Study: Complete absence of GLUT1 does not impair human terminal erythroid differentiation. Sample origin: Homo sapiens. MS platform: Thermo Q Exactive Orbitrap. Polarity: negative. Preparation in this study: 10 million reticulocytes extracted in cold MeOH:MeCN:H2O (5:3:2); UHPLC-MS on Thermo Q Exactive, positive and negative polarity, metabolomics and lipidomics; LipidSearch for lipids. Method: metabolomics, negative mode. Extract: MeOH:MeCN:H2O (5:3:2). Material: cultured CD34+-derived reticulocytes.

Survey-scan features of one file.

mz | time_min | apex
125.0230 | 2.74 | 1.3e4
818.5842 | 2.74 | 9.7e3
273.1342 | 2.74 | 9.6e3
159.0470 | 2.74 | 8.7e3
795.5351 | 2.74 | 7.8e3
714.5081 | 2.74 | 6.9e4
689.5817 | 2.74 | 6.6e4
864.5755 | 2.74 | 1.7e4
832.6070 | 2.74 | 1.5e4
791.5405 | 2.74 | 1.5e4
845.5659 | 2.74 | 1.0e4
162.9126 | 2.74 | 1.0e4
706.5711 | 2.74 | 8.7e3
548.4246 | 2.74 | 8.7e3
795.5737 | 2.74 | 7.4e3
760.5145 | 2.74 | 7.1e3
311.1171 | 2.74 | 6.2e3
437.3270 | 2.75 | 3.2e4
613.5593 | 2.75 | 9.8e3
289.0869 | 2.75 | 9.2e3
257.1027 | 2.75 | 8.5e3
860.5433 | 2.75 | 7.3e3
814.5447 | 2.76 | 1.0e4
118.0283 | 2.76 | 9.7e3
271.2277 | 2.76 | 7.3e3
149.9932 | 2.76 | 6.5e3
841.5359 | 2.76 | 6.4e3
740.5230 | 2.77 | 5.1e4
558.3336 | 2.77 | 2.1e4
381.3375 | 2.77 | 1.6e4
780.5844 | 2.77 | 1.0e4
221.0663 | 2.77 | 9.7e3
739.5381 | 2.77 | 7.7e3
141.0907 | 2.77 | 6.6e3
595.3722 | 2.78 | 1.2e4
112.0389 | 2.78 | 8.9e3
672.9547 | 2.78 | 8.2e3
243.1598 | 2.78 | 7.0e3
161.9124 | 2.78 | 6.6e4
138.0183 | 2.78 | 5.2e4
585.3519 | 2.78 | 1.1e4
255.1962 | 2.78 | 8.7e3
229.1076 | 2.78 | 8.5e3
509.2605 | 2.78 | 7.9e3
159.1015 | 2.78 | 7.6e3
207.1051 | 2.78 | 5.8e3
568.3617 | 2.79 | 4.4e4
582.3776 | 2.79 | 3.6e4
842.5906 | 2.79 | 2.3e4
241.1078 | 2.79 | 1.3e4
743.5426 | 2.79 | 1.0e4
139.0387 | 2.79 | 9.9e3
701.5383 | 2.79 | 9.9e3
832.5125 | 2.79 | 9.6e3
765.5593 | 2.79 | 8.6e3
578.3463 | 2.79 | 8.3e3
759.6174 | 2.79 | 7.4e3
551.3627 | 2.79 | 7.0e3
688.4931 | 2.79 | 6.9e3
673.9648 | 2.79 | 6.7e3
352.2051 | 2.79 | 6.2e3
530.3249 | 2.80 | 4.6e4
407.3163 | 2.80 | 3.0e4
799.5501 | 2.80 | 2.2e4
850.5601 | 2.80 | 1.7e4
709.9647 | 2.80 | 1.5e4
663.4875 | 2.80 | 1.0e4
433.2630 | 2.80 | 7.9e3
255.0873 | 2.81 | 6.0e3
254.2205 | 2.82 | 7.6e3
100.9243 | 2.82 | 6.6e3
671.4459 | 2.82 | 3.2e4
475.3924 | 2.82 | 2.7e4
764.5561 | 2.82 | 1.7e4
848.4524 | 2.82 | 1.3e4
560.3312 | 2.82 | 1.2e4
481.3022 | 2.82 | 1.1e4
734.4764 | 2.82 | 1.0e4
706.5726 | 2.82 | 7.7e3
753.5265 | 2.82 | 7.5e3
367.3578 | 2.82 | 6.7e3
596.1206 | 2.82 | 6.6e3
685.9641 | 2.83 | 3.4e4
860.5408 | 2.83 | 1.3e4
705.4790 | 2.83 | 1.0e4
822.4381 | 2.83 | 9.3e3
865.5784 | 2.83 | 7.7e3
726.4979 | 2.83 | 7.0e3
559.3365 | 2.83 | 6.2e3
597.3679 | 2.84 | 1.4e4
614.3580 | 2.84 | 5.8e4
684.4553 | 2.84 | 5.6e4
672.4505 | 2.84 | 2.1e4
436.2828 | 2.84 | 1.8e4
687.4750 | 2.84 | 1.4e4
722.4718 | 2.84 | 1.3e4
866.5894 | 2.84 | 1.2e4
393.3124 | 2.84 | 1.0e4
240.0636 | 2.84 | 9.2e3
487.2683 | 2.84 | 8.6e3
207.1383 | 2.84 | 8.4e3
136.0390 | 2.84 | 6.2e3
355.2854 | 2.85 | 1.6e4
896.5868 | 2.85 | 1.3e4
476.3852 | 2.85 | 1.1e4
481.3322 | 2.86 | 4.4e4
217.8533 | 2.86 | 8.8e3
229.1077 | 2.86 | 7.9e3
705.9801 | 2.86 | 7.6e3
634.3723 | 2.86 | 7.2e3
860.6094 | 2.86 | 7.0e3
787.6727 | 2.86 | 6.8e3
341.2696 | 2.87 | 2.7e4
187.0602 | 2.87 | 9.5e3
113.0229 | 2.88 | 8.2e3
112.9977 | 2.88 | 7.1e3
172.1050 | 2.88 | 5.6e3
399.3225 | 2.89 | 3.5e4
413.3382 | 2.89 | 3.3e4
692.4711 | 2.89 | 1.2e4
392.3196 | 2.89 | 2.1e4
125.8986 | 2.89 | 1.1e4
411.1693 | 2.89 | 9.1e3
257.1392 | 2.89 | 7.7e3
242.1757 | 2.90 | 2.8e4
221.0665 | 2.90 | 6.6e3
671.9492 | 2.91 | 3.1e4
722.4726 | 2.91 | 1.2e4
224.0315 | 2.91 | 1.0e4
253.0929 | 2.91 | 8.9e3
179.9879 | 2.91 | 8.1e3
780.5827 | 2.91 | 8.0e3
585.3552 | 2.91 | 6.6e3
129.0906 | 2.91 | 5.6e4
403.2887 | 2.91 | 8.3e3
159.0287 | 2.91 | 8.0e3
481.3019 | 2.91 | 7.3e3
219.0869 | 2.91 | 5.9e3
94.9791 | 2.92 | 3.2e4
686.9724 | 2.92 | 2.2e4
462.2987 | 2.92 | 1.9e4
303.2328 | 2.92 | 1.1e4
135.0492 | 2.92 | 9.8e3
142.9236 | 2.92 | 8.7e3
427.2185 | 2.92 | 8.5e3
279.1632 | 2.92 | 7.9e3
700.9835 | 2.93 | 1.2e4
473.2199 | 2.93 | 1.2e4
163.0601 | 2.93 | 9.5e3
257.1028 | 2.93 | 8.2e3
821.6463 | 2.93 | 8.0e3
243.1234 | 2.93 | 7.6e3
443.2590 | 2.93 | 7.4e3
299.1493 | 2.93 | 6.4e3
596.3473 | 2.93 | 6.3e3
152.0010 | 2.93 | 5.8e3
495.3172 | 2.93 | 1.2e4
752.5225 | 2.93 | 1.2e4
197.0135 | 2.93 | 1.0e4
270.2516 | 2.93 | 8.6e3
215.1281 | 2.93 | 7.3e3
259.1184 | 2.93 | 7.2e3
351.2203 | 2.94 | 6.9e4
729.6253 | 2.94 | 3.8e4
337.2361 | 2.94 | 3.1e4
511.4728 | 2.94 | 2.2e4
561.4373 | 2.94 | 1.9e4
239.1284 | 2.94 | 1.2e4
327.1804 | 2.94 | 1.0e4
207.1383 | 2.94 | 8.7e3
227.1283 | 2.94 | 7.5e3
367.2710 | 2.94 | 6.6e3
301.2381 | 2.94 | 4.7e4
323.2205 | 2.94 | 2.9e4
319.2638 | 2.94 | 1.7e4
227.0143 | 2.94 | 1.4e4
229.1442 | 2.94 | 7.2e3
673.4603 | 2.94 | 6.4e3
94.9791 | 2.96 | 3.0e4
475.3909 | 2.96 | 1.6e4
112.0137 | 2.96 | 6.4e3
427.3536 | 2.96 | 8.8e3
179.9879 | 2.97 | 8.2e3
112.0389 | 2.97 | 6.9e3
287.1137 | 2.97 | 6.8e3
611.5435 | 2.98 | 6.6e4
199.0061 | 2.98 | 1.6e4
377.2361 | 2.98 | 1.3e4
149.9932 | 2.98 | 1.3e4
207.1051 | 2.98 | 1.0e4
116.9709 | 2.98 | 9.9e3
152.0341 | 2.98 | 9.1e3
755.6405 | 2.98 | 7.2e3
161.9345 | 2.98 | 6.8e3
118.8981 | 2.99 | 1.3e4
98.9703 | 2.99 | 8.8e3
461.3482 | 2.99 | 7.6e3
143.0336 | 2.99 | 6.4e3
111.0073 | 3.00 | 7.3e3
112.0025 | 3.00 | 6.5e3
